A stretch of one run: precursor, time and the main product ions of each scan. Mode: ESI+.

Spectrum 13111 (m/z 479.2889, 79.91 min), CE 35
major (>20%): m/z 462.174 / 338.385
minor (<20%): m/z 337.354 / 418.044 / 308.333 / 264.262

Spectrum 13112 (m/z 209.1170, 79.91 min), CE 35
major (>20%): m/z 194.059 / 167.999
minor (<20%): m/z 181.045 / 177.041

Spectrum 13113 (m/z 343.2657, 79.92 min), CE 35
major (>20%): m/z 325.237
minor (<20%): m/z 307.143

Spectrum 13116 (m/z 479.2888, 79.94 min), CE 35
major (>20%): m/z 462.419 / 338.160 / 461.778
minor (<20%): m/z 263.838 / 417.150 / 418.278 / 463.471 / 444.321 / 376.358

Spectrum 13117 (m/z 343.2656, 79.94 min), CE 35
major (>20%): m/z 325.270
minor (<20%): m/z 307.305

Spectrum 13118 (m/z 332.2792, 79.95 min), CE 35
major (>20%): m/z 296.983 / 314.972 / 191.032 / 314.233
minor (<20%): m/z 135.093 / 286.061 / 169.183 / 287.228 / 177.101 / 253.091 / 172.136 / 258.194 / 269.233 / 123.005 / 108.994 / 240.106 / 260.124 / 279.286 / 238.892 / 220.118 / 283.008 / 226.864 / 188.198 / 307.854 / 309.319 / 301.902 / 149.137 / 154.978

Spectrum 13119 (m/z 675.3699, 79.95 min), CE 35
major (>20%): m/z 533.297 / 657.291 / 583.357 / 499.335
minor (<20%): m/z 639.453 / 565.412 / 500.410 / 333.160 / 621.751 / 601.180 / 547.420 / 557.187 / 315.286 / 529.307 / 493.365 / 501.328 / 307.217 / 615.409 / 539.490 / 429.325 / 197.147 / 337.314 / 621.022 / 469.448 / 631.177 / 425.014 / 407.420 / 485.447

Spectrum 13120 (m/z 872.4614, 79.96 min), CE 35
major (>20%): m/z 676.395 / 658.286 / 700.499 / 529.413
minor (<20%): m/z 711.613 / 347.144 / 473.185 / 545.192 / 484.744 / 499.364 / 784.418 / 468.409 / 717.418 / 715.116 / 471.283 / 566.505 / 609.205 / 500.716 / 482.519 / 403.493 / 839.414 / 565.606 / 673.104 / 465.353 / 488.588 / 820.556 / 604.392 / 519.390

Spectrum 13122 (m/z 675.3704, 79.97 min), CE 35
major (>20%): m/z 533.363 / 657.381 / 499.463 / 583.335 / 565.244
minor (<20%): m/z 639.276 / 601.459 / 500.386 / 481.394 / 407.432 / 501.424 / 547.302 / 337.341 / 333.153 / 529.223 / 629.347 / 509.070 / 455.213 / 611.356 / 537.302 / 613.437 / 535.308 / 209.122 / 359.105 / 311.315 / 603.335 / 445.443 / 517.561

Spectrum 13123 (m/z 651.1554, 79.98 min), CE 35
major (>20%): m/z 272.061 / 271.062 / 520.204
minor (<20%): m/z 519.162 / 634.170 / 566.071 / 633.296 / 313.169 / 433.387

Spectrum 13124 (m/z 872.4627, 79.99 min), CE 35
major (>20%): m/z 676.239 / 658.470 / 500.491 / 820.416 / 693.123 / 657.141 / 661.078 / 679.339
minor (<20%): m/z 499.556 / 855.168 / 502.476 / 529.253 / 337.287 / 426.412 / 622.544 / 720.973 / 420.774 / 757.508 / 769.678 / 548.079 / 600.109 / 729.556 / 559.482 / 837.579 / 334.134 / 408.483 / 819.475 / 552.391

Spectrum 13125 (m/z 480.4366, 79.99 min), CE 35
major (>20%): m/z 462.196 / 338.223
minor (<20%): m/z 463.263 / 418.055 / 422.027 / 435.321

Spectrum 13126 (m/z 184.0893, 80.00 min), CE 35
major (>20%): m/z 166.031 / 147.991
minor (<20%): m/z 129.980 / 142.960 / 123.028 / 112.090 / 138.953 / 124.069 / 138.068 / 139.999

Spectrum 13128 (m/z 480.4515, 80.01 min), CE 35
major (>20%): m/z 462.216 / 338.335
minor (<20%): m/z 463.146 / 337.397 / 390.077 / 451.483 / 445.277 / 252.129 / 396.243 / 435.261 / 350.121 / 321.910 / 296.909 / 418.118 / 412.909 / 428.685

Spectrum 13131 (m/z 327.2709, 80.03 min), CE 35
major (>20%): m/z 311.132 / 253.008 / 251.027
minor (<20%): m/z 174.977 / 255.088 / 283.074 / 293.237 / 176.991 / 187.177 / 287.192 / 269.200 / 270.183 / 297.157 / 132.983 / 271.195 / 98.864 / 179.038 / 311.917

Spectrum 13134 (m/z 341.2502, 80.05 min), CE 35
major (>20%): m/z 323.223
minor (<20%): m/z 149.099 / 243.224 / 247.085 / 135.066

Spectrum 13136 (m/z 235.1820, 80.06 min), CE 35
major (>20%): m/z 122.963 / 104.922
minor (<20%): m/z 179.064

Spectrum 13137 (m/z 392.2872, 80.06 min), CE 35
major (>20%): m/z 149.030 / 150.023 / 280.041 / 191.042 / 261.726
minor (<20%): m/z 343.164 / 166.917 / 279.064 / 333.885 / 167.957 / 231.099 / 337.161 / 363.368 / 377.333 / 238.274 / 148.186 / 347.064 / 249.005 / 356.042 / 132.953 / 331.267 / 163.189 / 376.204 / 336.070 / 338.319 / 221.118 / 212.168 / 346.295

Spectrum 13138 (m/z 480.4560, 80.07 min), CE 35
major (>20%): m/z 462.290 / 338.249
minor (<20%): m/z 463.246 / 434.133 / 337.272 / 423.126 / 417.886 / 376.144 / 444.444 / 415.057

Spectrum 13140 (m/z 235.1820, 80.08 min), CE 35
major (>20%): m/z 122.986 / 104.974
minor (<20%): m/z 179.141

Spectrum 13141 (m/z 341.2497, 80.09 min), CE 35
major (>20%): m/z 323.225
minor (<20%): m/z 149.104 / 247.249 / 243.184 / 305.166 / 121.022

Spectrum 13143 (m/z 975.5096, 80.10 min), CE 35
major (>20%): m/z 813.231 / 651.400
minor (<20%): m/z 633.368

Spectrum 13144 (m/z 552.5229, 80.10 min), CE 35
major (>20%): m/z 534.197 / 535.288 / 495.172 / 380.384 / 385.118 / 504.856
minor (<20%): m/z 301.373 / 462.403 / 370.749 / 516.350 / 511.009 / 503.158 / 260.201 / 339.294 / 488.415 / 509.298 / 492.445 / 214.079 / 345.320 / 409.101 / 450.311 / 270.858 / 477.545 / 438.464 / 437.728 / 325.915 / 180.796 / 506.083

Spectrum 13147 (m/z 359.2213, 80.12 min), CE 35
major (>20%): m/z 340.386 / 341.341
minor (<20%): m/z 251.261 / 106.065

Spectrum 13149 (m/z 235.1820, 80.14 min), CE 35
major (>20%): m/z 122.998 / 123.994 / 104.967 / 105.998 / 166.015

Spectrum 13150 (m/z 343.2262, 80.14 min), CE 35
major (>20%): m/z 325.196
minor (<20%): m/z 151.077 / 307.181 / 243.187

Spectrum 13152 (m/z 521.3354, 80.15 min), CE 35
major (>20%): m/z 184.968 / 503.360

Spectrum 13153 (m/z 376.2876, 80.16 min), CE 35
major (>20%): m/z 358.691 / 341.139 / 357.794 / 327.243
minor (<20%): m/z 255.306 / 314.297 / 320.126 / 208.113 / 153.144 / 269.811 / 313.250 / 295.081 / 219.121 / 345.029 / 367.413 / 336.386 / 222.052 / 215.105 / 232.043 / 280.299 / 234.260 / 229.201 / 195.917 / 122.024 / 226.079 / 268.932 / 119.024 / 201.114

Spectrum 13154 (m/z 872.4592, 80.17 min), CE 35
major (>20%): m/z 675.385 / 499.457 / 657.472 / 565.207 / 500.823
minor (<20%): m/z 538.351 / 583.486 / 407.482 / 557.668 / 836.562 / 365.256 / 842.147 / 621.030 / 854.041 / 329.327 / 671.636 / 684.685 / 826.412 / 603.330 / 593.046 / 481.433 / 291.172 / 493.395 / 800.523 / 592.188 / 753.971 / 819.556 / 723.773

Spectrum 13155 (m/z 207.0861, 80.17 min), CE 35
major (>20%): m/z 189.004 / 151.075 / 133.026 / 144.925 / 128.904 / 146.950 / 175.981
minor (<20%): m/z 88.894 / 176.986 / 179.117 / 148.996 / 111.091 / 161.049 / 191.894 / 163.083 / 165.069 / 68.999 / 175.057

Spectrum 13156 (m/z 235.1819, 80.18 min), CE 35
major (>20%): m/z 123.992 / 122.948 / 104.962 / 105.927
minor (<20%): m/z 166.010

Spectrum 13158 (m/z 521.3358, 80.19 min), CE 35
major (>20%): m/z 184.951 / 504.424 / 186.031
minor (<20%): m/z 503.314

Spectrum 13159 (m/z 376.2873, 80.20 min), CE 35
major (>20%): m/z 341.166 / 151.121 / 358.052 / 132.958 / 320.320 / 272.280 / 340.275 / 330.190
minor (<20%): m/z 263.124 / 318.356 / 359.115 / 181.084 / 241.250 / 275.248 / 346.033 / 325.879 / 155.012 / 329.088 / 302.261 / 234.074 / 271.087 / 147.087 / 164.195 / 290.186 / 338.410 / 318.998 / 197.131 / 229.193

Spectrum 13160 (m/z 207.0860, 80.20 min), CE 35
major (>20%): m/z 189.091 / 151.063 / 133.043 / 128.950 / 145.041
minor (<20%): m/z 146.828 / 89.007 / 177.093 / 179.056 / 176.114 / 110.921 / 68.887 / 148.992 / 164.995 / 82.898 / 192.187 / 161.038 / 100.932 / 175.182 / 109.001

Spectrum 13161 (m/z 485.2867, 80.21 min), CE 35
major (>20%): m/z 467.159 / 425.224 / 372.084 / 397.058 / 457.097 / 353.195 / 327.139 / 313.316 / 317.247 / 430.085 / 427.343 / 468.327
minor (<20%): m/z 187.222 / 452.925 / 297.166 / 476.359 / 351.672 / 237.044 / 311.292 / 236.158 / 337.100 / 339.102 / 413.440 / 395.088 / 411.030 / 335.934 / 342.913 / 279.324

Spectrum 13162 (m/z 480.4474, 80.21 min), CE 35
major (>20%): m/z 338.353 / 462.162 / 463.013
minor (<20%): m/z 420.431 / 463.678 / 437.200 / 422.104 / 445.373 / 318.389 / 378.210 / 418.124 / 453.214 / 341.143 / 223.244 / 328.914 / 305.060 / 344.362 / 264.200 / 271.142 / 242.029 / 436.309 / 300.924 / 429.008 / 434.377 / 393.347 / 336.402 / 438.871 / 416.304

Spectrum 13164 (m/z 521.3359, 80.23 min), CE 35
major (>20%): m/z 185.003 / 504.311 / 186.081

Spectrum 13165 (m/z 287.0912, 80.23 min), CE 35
major (>20%): m/z 203.008
minor (<20%): m/z 201.986 / 201.054

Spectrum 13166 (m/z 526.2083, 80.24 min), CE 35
major (>20%): m/z 508.500 / 507.295 / 509.399 / 300.739 / 481.184 / 352.781 / 368.368 / 296.132 / 330.328 / 227.026 / 287.252 / 456.503 / 291.079 / 334.300 / 394.943 / 421.275 / 184.919 / 457.207 / 362.905 / 231.999 / 381.360 / 463.239 / 394.072
minor (<20%): m/z 255.250 / 465.239 / 493.694 / 399.353 / 495.077

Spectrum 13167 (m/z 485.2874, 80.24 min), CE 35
major (>20%): m/z 467.225 / 373.061 / 397.249 / 457.504 / 287.359 / 411.014 / 369.352 / 237.851 / 438.214
minor (<20%): m/z 267.111 / 309.226 / 323.199 / 419.366 / 366.385 / 207.138 / 279.967 / 353.143 / 448.934 / 425.078 / 263.291 / 453.175 / 351.270 / 383.095 / 327.217 / 371.056 / 427.268 / 389.442 / 367.259

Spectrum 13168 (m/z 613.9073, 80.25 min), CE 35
major (>20%): m/z 595.303 / 295.213 / 553.105 / 577.439 / 568.393
minor (<20%): m/z 441.334 / 505.326 / 481.186 / 596.529 / 341.130 / 237.137 / 465.315 / 469.480 / 315.797 / 367.155 / 439.086 / 526.478 / 351.202 / 425.454 / 321.799 / 567.546 / 208.964 / 335.222 / 539.673 / 485.207 / 385.306 / 476.176 / 254.183

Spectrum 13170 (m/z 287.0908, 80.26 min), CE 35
major (>20%): m/z 202.917

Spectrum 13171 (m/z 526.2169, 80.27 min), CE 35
major (>20%): m/z 508.129 / 494.719 / 507.321 / 509.092 / 485.914 / 459.154 / 468.991 / 411.127 / 417.378 / 363.123 / 309.024 / 301.266 / 210.967 / 491.004 / 367.343 / 293.154 / 386.735 / 466.248 / 410.337 / 498.125 / 324.373 / 467.263 / 319.142
minor (<20%): m/z 353.985 / 231.125 / 277.133 / 437.497 / 498.910

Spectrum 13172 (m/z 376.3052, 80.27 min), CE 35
major (>20%): m/z 150.933 / 358.313 / 133.040 / 330.682 / 341.279 / 320.197 / 359.180 / 186.162
minor (<20%): m/z 327.256 / 239.087 / 305.155 / 344.061 / 227.881 / 139.094 / 162.988 / 359.966 / 235.182 / 210.119 / 345.977 / 263.984 / 295.076 / 243.021 / 285.082 / 325.200 / 123.063 / 345.333 / 227.138 / 288.312

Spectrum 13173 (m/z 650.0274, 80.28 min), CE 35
major (>20%): m/z 631.457 / 271.218 / 593.479 / 449.254 / 475.234 / 603.522 / 197.054 / 447.223 / 592.413 / 618.400 / 405.083 / 487.556
minor (<20%): m/z 248.206 / 365.160 / 532.044 / 328.968 / 590.099 / 587.783 / 632.225 / 461.355 / 372.794 / 468.355 / 613.208 / 389.248 / 412.833 / 363.379 / 255.266 / 605.285

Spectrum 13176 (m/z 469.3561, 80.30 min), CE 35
major (>20%): m/z 235.196 / 451.227
minor (<20%): m/z 409.194 / 411.154 / 433.147 / 219.195 / 351.429 / 393.315 / 185.229 / 383.366 / 181.205 / 276.855 / 197.242 / 460.299 / 301.152

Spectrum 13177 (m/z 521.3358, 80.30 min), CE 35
major (>20%): m/z 505.343 / 185.030 / 186.084 / 187.035
minor (<20%): m/z 503.747

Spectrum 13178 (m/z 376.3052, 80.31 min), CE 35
major (>20%): m/z 151.111 / 357.773 / 320.118 / 359.254 / 340.708 / 341.421 / 133.036
minor (<20%): m/z 332.971 / 292.358 / 337.135 / 366.882 / 255.225 / 362.357 / 284.229 / 319.150 / 251.140 / 299.134 / 327.763 / 207.808 / 331.157 / 317.172 / 257.178 / 153.039 / 348.737 / 248.298 / 173.100 / 240.278 / 344.009

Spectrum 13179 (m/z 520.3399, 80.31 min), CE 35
major (>20%): m/z 183.998 / 502.339
minor (<20%): m/z 272.193 / 271.091 / 503.406 / 433.000

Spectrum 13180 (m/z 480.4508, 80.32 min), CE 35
major (>20%): m/z 462.363 / 338.363
minor (<20%): m/z 420.474 / 436.085 / 295.200 / 319.275 / 445.428 / 375.989 / 463.485 / 353.235 / 264.294 / 422.433 / 360.255 / 340.697 / 307.016 / 402.335 / 341.808 / 318.030 / 399.465 / 418.349 / 287.053 / 398.659 / 309.302 / 434.021 / 151.091 / 454.155 / 308.335 / 348.696

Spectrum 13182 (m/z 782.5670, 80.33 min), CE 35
major (>20%): m/z 364.941 / 320.957 / 502.310 / 704.605 / 520.440 / 453.162 / 736.111 / 277.140 / 710.025 / 337.098 / 737.072 / 646.468 / 512.777 / 660.020
minor (<20%): m/z 388.012 / 764.220 / 297.030 / 443.483 / 448.457 / 409.182 / 587.219 / 292.175 / 333.307 / 592.247 / 670.540 / 746.682 / 540.436 / 733.649

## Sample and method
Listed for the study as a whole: Petroselinum crispum, blank sample
Acquired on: LTQ-FT (Thermo Fisher Scientific)
Sample: treatment: greenhouse grown, 15N labeled; organism: Petroselinum crispum; tissue: shoot; cultivar: Paramount
Study: LC-MS analysis of parsley
